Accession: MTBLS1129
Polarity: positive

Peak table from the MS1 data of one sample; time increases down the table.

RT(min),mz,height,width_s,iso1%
4.19,569.921,3.0e4,2,-
4.19,797.492,3.0e4,2,-
4.19,788.688,2.9e4,3,-
4.19,567.791,2.9e4,2,-
4.19,574.085,2.8e4,2,-
4.19,806.298,2.8e4,3,-
4.19,563.770,2.8e4,2,-
4.19,806.897,2.7e4,2,-
4.19,571.790,2.6e4,2,-
4.19,992.852,2.6e4,3,-
4.19,664.415,2.4e4,2,-
4.19,664.736,2.4e4,3,85
4.19,797.298,2.3e4,2,-
4.19,572.784,2.3e4,2,-
4.19,672.247,2.1e4,2,-
4.19,982.098,2.1e4,3,-
4.19,806.104,1.9e4,2,-
4.19,581.219,5.6e4,2,52
4.19,581.506,5.0e4,2,-
4.19,580.657,4.8e4,3,-
4.19,580.513,4.4e4,2,-
4.19,581.079,4.0e4,3,-
4.19,587.369,3.8e4,2,-
4.19,674.097,3.8e4,2,186
4.19,991.364,3.8e4,2,54
4.19,814.508,3.7e4,3,-
4.19,805.905,3.6e4,2,-
4.19,582.069,3.6e4,3,-
4.19,815.507,3.6e4,2,-
4.19,594.365,3.0e4,3,-
4.19,575.924,2.9e4,2,-
4.19,675.915,2.9e4,2,91
4.19,588.363,2.9e4,3,-
4.19,678.918,2.8e4,3,-
4.19,992.601,2.8e4,2,66
4.19,578.934,2.7e4,2,-
4.19,678.753,2.4e4,3,-
4.19,578.086,2.3e4,2,-
4.19,815.102,2.2e4,2,-
4.19,590.944,2.1e4,2,-
4.19,584.510,1.9e4,2,-
4.19,679.753,1.7e4,2,-
4.20,681.765,5.6e4,3,-
4.20,587.511,5.5e4,3,-
4.20,587.797,5.1e4,3,-
4.20,586.946,5.1e4,3,61
4.20,689.104,4.8e4,3,66
4.20,586.805,4.7e4,2,-
4.20,587.093,4.5e4,2,-
4.20,593.237,4.2e4,2,-
4.20,814.308,3.8e4,2,74
4.20,594.086,3.8e4,2,-
4.20,594.653,3.4e4,2,-
4.20,600.374,3.4e4,3,-
4.20,682.100,3.2e4,2,-
4.20,814.709,3.0e4,2,-
4.20,588.217,3.0e4,3,-
4.20,824.306,2.9e4,2,-
4.20,581.652,2.8e4,2,-
4.20,823.115,2.8e4,2,-
4.20,580.940,2.7e4,3,-
4.20,592.948,2.6e4,2,-
4.20,588.076,2.4e4,3,-
4.20,586.658,2.2e4,2,-
4.20,688.768,2.1e4,2,-
4.20,679.099,2.1e4,2,-
4.20,805.299,2.1e4,2,-
4.20,671.417,2.0e4,2,-
4.20,671.586,2.0e4,2,-
4.20,814.909,1.9e4,2,-
4.20,593.521,1.8e4,2,-
4.20,588.791,1.8e4,2,-
4.20,686.105,1.8e4,1,-
4.20,584.943,1.8e4,2,-
4.20,824.503,1.8e4,2,-
4.20,588.644,1.7e4,2,-
4.20,593.944,5.6e4,3,28
4.20,689.760,4.9e4,3,41
4.20,600.232,4.5e4,3,-
4.20,696.438,4.3e4,3,61
4.20,600.090,4.1e4,3,-
4.20,599.524,4.1e4,2,-
4.20,688.934,3.9e4,3,103
4.20,697.098,3.9e4,3,64
4.20,599.950,3.7e4,3,-
4.20,697.265,3.6e4,2,47
4.20,593.095,3.6e4,3,-
4.20,593.657,3.5e4,2,-
4.20,600.800,3.4e4,3,-
4.20,599.380,3.4e4,2,-
4.20,594.511,3.3e4,2,-
4.20,823.315,3.1e4,3,-
4.20,599.670,3.1e4,3,-
4.20,690.095,3.0e4,3,-
4.20,600.944,2.7e4,2,-
4.20,824.105,2.5e4,2,-
4.20,599.810,2.4e4,2,-
4.20,823.515,2.3e4,2,-
4.20,703.943,2.3e4,2,-
4.20,600.658,2.3e4,2,-
4.20,594.228,2.2e4,2,-
4.20,686.260,2.1e4,2,-
4.20,832.318,2.1e4,2,-
4.20,601.083,2.1e4,2,-
4.20,696.772,2.0e4,2,-
4.20,832.909,2.0e4,2,-
4.20,597.798,2.0e4,2,-
4.20,841.715,1.9e4,2,-
4.20,681.428,1.9e4,2,-
4.20,606.104,1.9e4,2,-
4.20,596.949,1.9e4,2,-
4.20,597.100,1.8e4,2,-
4.20,823.910,1.8e4,2,-
4.20,689.432,1.7e4,2,-
4.20,704.114,1.7e4,2,-
4.20,823.714,1.7e4,2,-
4.20,698.261,1.6e4,2,-
4.20,698.091,1.6e4,2,-
4.20,832.716,1.6e4,2,-
4.20,609.804,1.4e4,2,-
4.20,700.763,1.3e4,2,-
4.21,606.382,4.2e4,2,-
4.21,606.523,4.1e4,3,-
4.21,612.667,3.7e4,2,-
4.21,605.816,3.7e4,3,-
4.21,606.666,3.5e4,2,-
4.21,696.275,3.5e4,3,89
4.21,612.110,3.3e4,2,-
4.21,605.959,3.3e4,2,-
4.21,605.669,3.2e4,2,-
4.21,703.775,3.0e4,2,79
4.21,832.120,2.9e4,3,-
4.21,612.961,2.9e4,3,-
4.21,704.603,2.7e4,3,-
4.21,704.434,2.5e4,2,86
4.21,619.108,2.5e4,2,-
4.21,606.807,2.4e4,2,-
4.21,831.917,2.4e4,2,-
4.21,612.255,2.3e4,3,-
4.21,833.110,2.2e4,2,-
4.21,600.520,2.1e4,3,-
4.21,607.229,2.1e4,2,-
4.21,840.722,2.0e4,2,-
4.21,841.126,1.9e4,2,-
4.21,705.430,1.6e4,2,-
4.21,613.661,1.6e4,2,-
4.21,842.115,1.5e4,2,-
4.21,603.796,1.4e4,2,-
4.21,700.937,1.3e4,3,-
4.21,841.327,1.3e4,2,-
4.21,604.086,1.2e4,2,-
4.21,612.810,4.3e4,2,-
4.21,611.959,3.4e4,2,-
4.21,612.951,3.0e4,2,-
4.21,711.771,2.6e4,2,57
4.21,607.088,2.4e4,3,-
4.21,711.117,2.4e4,2,-
4.21,612.524,2.3e4,2,-
4.21,711.280,2.0e4,3,78
4.21,613.519,2.0e4,2,-
4.21,840.927,1.9e4,2,-
4.21,849.726,1.8e4,2,-
4.21,841.912,1.7e4,2,-
4.21,850.520,1.5e4,2,-
4.21,611.815,1.5e4,2,-
4.21,613.234,1.5e4,2,-
4.21,607.372,1.5e4,2,-
4.21,609.665,1.3e4,2,-
4.21,616.808,1.3e4,2,-
4.21,624.965,1.2e4,3,-
4.21,850.920,1.2e4,2,-
4.21,704.936,1.2e4,2,154
4.21,610.378,1.0e4,2,-
4.22,618.963,3.2e4,3,-
4.22,606.240,2.3e4,2,-
4.22,618.393,2.3e4,2,-
4.22,618.261,2.2e4,2,-
4.22,619.247,2.2e4,2,-
4.22,619.810,2.1e4,2,-
4.22,618.537,2.0e4,2,-
4.22,624.822,2.0e4,3,-
4.22,719.278,2.0e4,2,-
4.22,718.453,1.9e4,3,69
4.22,719.115,1.9e4,2,68
4.22,718.285,1.8e4,2,-
4.22,619.668,1.7e4,2,-
4.22,618.679,1.7e4,2,-
4.22,625.530,1.6e4,2,-
4.22,712.107,1.6e4,3,-
4.22,630.830,1.6e4,2,-
4.22,849.928,1.6e4,2,-
4.22,850.724,1.5e4,2,-
4.22,619.523,1.5e4,2,-
4.22,859.527,1.4e4,2,-
4.22,726.617,1.4e4,2,-
4.22,867.140,1.4e4,2,-
4.22,615.956,1.3e4,2,-
4.22,859.321,1.3e4,1,-
4.22,615.810,1.2e4,2,-
4.22,740.463,1.1e4,2,66
4.22,613.805,1.1e4,2,-
4.22,625.674,1.1e4,2,-
4.22,708.274,9.8e3,2,-
4.22,607.938,9.6e3,1,-
4.22,727.446,9.1e3,2,-
4.22,859.723,8.8e3,2,-
4.23,624.682,2.4e4,2,-
4.23,625.390,2.1e4,2,-
4.23,625.247,1.9e4,2,-
4.23,631.680,1.8e4,2,-
4.23,630.972,1.7e4,2,-
4.23,631.538,1.6e4,2,-
4.23,631.819,1.5e4,2,-
4.23,637.405,1.3e4,2,-
4.23,733.952,1.2e4,2,-
4.23,726.781,1.2e4,2,-
4.23,858.329,1.2e4,2,-
4.23,867.336,1.2e4,1,-
4.23,711.445,1.1e4,2,-
4.23,632.247,1.1e4,2,-
4.23,725.955,1.1e4,2,-
4.23,733.132,1.0e4,2,-
4.23,638.112,1.0e4,2,-
4.23,733.294,8.8e3,2,127
4.23,877.139,8.2e3,2,-
4.23,471.183,7.2e3,2,-
4.23,634.826,7.2e3,2,-
4.23,637.972,1.4e4,2,-
4.23,637.827,1.4e4,2,-
4.23,626.101,1.3e4,2,-
4.23,631.967,1.1e4,2,-
4.23,643.553,1.0e4,2,-
4.23,643.695,9.3e3,2,-
4.23,637.265,9.2e3,2,-
4.23,741.292,8.7e3,2,-
4.23,875.943,8.7e3,1,-
4.23,643.408,7.9e3,2,-
4.23,638.678,7.9e3,2,-
4.23,876.343,7.7e3,2,-
4.23,638.822,7.1e3,2,-
4.23,638.539,6.9e3,2,-
4.23,748.797,6.3e3,2,-
4.23,748.628,4.9e3,2,-
4.24,644.258,8.8e3,2,-
4.24,644.400,8.6e3,2,-
4.24,893.553,7.8e3,2,-
4.24,747.803,7.8e3,2,-
4.24,644.114,7.6e3,3,-
4.24,650.691,6.9e3,2,-
4.24,885.156,6.5e3,2,-
4.24,644.968,6.2e3,2,-
4.24,755.799,5.1e3,2,89
4.24,650.977,4.9e3,2,-
4.24,650.547,6.8e3,2,-
4.24,649.838,6.6e3,2,-
4.24,656.836,5.6e3,2,-
4.24,649.696,5.6e3,2,-
4.24,655.989,4.6e3,2,-
4.25,307.180,7.0e3,3,-
4.26,455.290,1.1e4,3,-
4.26,314.135,4.8e3,3,-
4.27,851.705,4.5e3,2,-
4.28,479.142,2.6e4,4,19
4.28,429.240,4.3e3,3,-
4.29,290.074,8.6e3,5,-
4.29,929.133,5.7e3,4,-
4.29,202.215,6.8e3,3,-
4.30,398.341,4.8e3,3,-
4.31,353.230,6.0e3,3,-
4.31,262.110,5.8e3,5,-
4.32,262.113,6.1e3,2,-
4.35,199.182,1.9e4,3,12
4.35,262.236,6.5e3,3,-
4.37,558.361,2.9e4,3,25
4.37,738.435,4.2e3,4,-
4.37,488.295,7.3e3,3,-
4.38,412.285,2.7e4,3,27
4.38,430.294,2.1e4,3,25
4.38,504.263,1.0e4,3,26
4.38,252.636,8.7e3,3,30
4.39,163.075,4.5e3,3,-
4.40,246.151,1.8e4,4,17
4.41,273.955,5.8e3,11,-
4.51,282.907,4.3e3,3,-
4.51,362.890,2.8e4,3,-
4.51,198.940,1.4e4,106,-
4.51,273.955,1.2e4,35,-
4.51,318.877,1.1e4,2,-
4.51,231.907,9.0e3,34,-
4.51,101.950,8.4e3,3,-
4.51,280.097,7.4e3,2,-
4.52,141.958,5.6e3,27,-
4.52,185.022,5.5e3,36,-
4.52,257.979,5.4e3,7,-
4.53,160.987,8.9e3,106,-
4.53,165.046,4.5e3,121,-
4.56,557.219,4.6e3,3,-
4.57,128.019,1.5e4,124,-
4.59,605.546,4.2e3,5,-
4.60,287.173,1.2e4,3,14
4.60,265.193,4.2e3,3,-
4.61,272.933,9.9e3,26,-
4.62,143.996,4.6e4,107,-
4.62,367.135,9.1e3,3,16
4.62,257.975,5.7e3,6,-
4.63,169.045,5.5e3,39,-
4.64,282.903,4.7e3,8,-
4.64,250.177,9.6e3,7,14
4.67,282.907,4.2e3,2,-
4.67,279.092,1.0e4,76,-
4.68,272.936,9.8e3,2,-
4.68,362.194,4.9e3,3,24
4.70,271.188,9.5e3,3,14
4.71,344.212,5.0e3,3,29
4.72,225.195,2.9e4,3,14
4.72,223.063,5.6e3,3,-
4.73,292.153,4.7e4,3,14
4.73,308.125,4.8e3,3,-
4.73,282.907,4.7e3,3,-
4.74,257.975,5.2e3,6,-
4.75,272.936,9.7e3,3,-
4.76,126.989,5.2e3,74,-
4.78,359.290,7.6e3,3,18
4.78,260.166,4.9e3,6,-
4.80,369.105,7.1e3,3,19
4.82,373.274,7.1e3,3,28
4.83,355.263,2.2e4,3,22
4.83,353.157,6.8e3,3,-
4.83,219.896,4.5e3,3,-
4.84,97.992,4.3e4,108,-
4.86,309.132,2.0e4,3,14
4.86,475.242,7.4e3,3,21
4.86,272.933,1.0e4,7,-
4.86,365.278,4.4e3,3,-
4.87,239.966,1.2e4,42,-
4.87,255.157,4.5e3,3,-
4.89,231.907,6.5e3,7,-
4.90,299.183,3.5e4,3,13
4.90,414.299,3.4e4,3,25
4.90,488.269,5.6e3,3,26
4.90,472.303,4.4e3,3,-
4.91,272.933,1.0e4,6,-
4.91,282.907,4.3e3,2,-
4.92,257.979,5.0e3,6,-
4.93,230.249,3.3e4,3,13
4.95,219.899,4.2e3,6,-
4.96,290.270,4.4e4,3,16
4.97,614.183,5.1e3,4,33
4.99,385.307,8.6e3,3,-
4.99,288.291,7.9e3,8,21
4.99,245.080,5.0e3,3,-
5.00,90.526,5.4e3,49,-
5.01,414.299,3.0e4,3,24
5.01,488.268,6.1e3,3,24
5.01,432.309,4.9e3,3,29
5.01,298.045,3.3e4,2,-
5.01,280.099,8.4e3,1,-
5.01,151.035,8.3e3,110,10
5.01,231.910,8.3e3,5,-
5.01,100.112,4.4e3,2,-
5.02,110.008,1.2e4,124,-
5.02,158.961,9.6e3,123,-
5.02,472.302,4.8e3,3,27
5.02,169.046,5.9e3,85,-
5.04,272.936,9.9e3,10,-
5.04,272.257,7.6e3,3,20
5.05,139.018,7.9e3,123,-
5.06,128.951,1.4e4,108,-
5.06,218.151,4.7e3,107,-
5.07,200.239,4.6e4,3,13
5.08,255.945,2.0e4,125,-
5.08,231.907,6.7e3,17,-
5.09,257.979,5.4e3,7,-
5.09,272.933,9.5e3,4,-
5.10,288.291,2.8e4,3,17
5.10,443.233,9.4e3,3,-
5.10,208.943,5.2e3,106,-
5.11,491.230,3.6e4,3,23
5.11,215.158,3.4e4,3,13
5.11,535.205,1.6e4,3,20
5.11,318.107,9.9e3,4,13
5.11,156.041,5.5e3,123,-
5.12,130.967,2.3e4,109,4
5.12,391.194,6.1e3,3,26
5.13,243.286,2.4e4,4,-
5.14,219.899,4.2e3,9,-
5.14,123.040,1.4e4,125,-
5.15,254.249,1.2e4,3,18
5.15,257.975,4.9e3,2,-
5.16,184.003,1.2e4,116,-
5.17,214.252,1.9e4,3,-
5.17,239.966,1.2e4,52,-
5.17,350.986,4.4e3,4,-
5.17,348.993,4.5e3,3,-
5.17,348.214,4.4e3,3,24
5.20,112.978,1.4e4,108,-
5.20,256.299,6.8e3,3,20
5.20,282.907,4.5e3,3,-
5.21,257.979,5.1e3,9,-
5.21,185.115,4.9e3,87,-
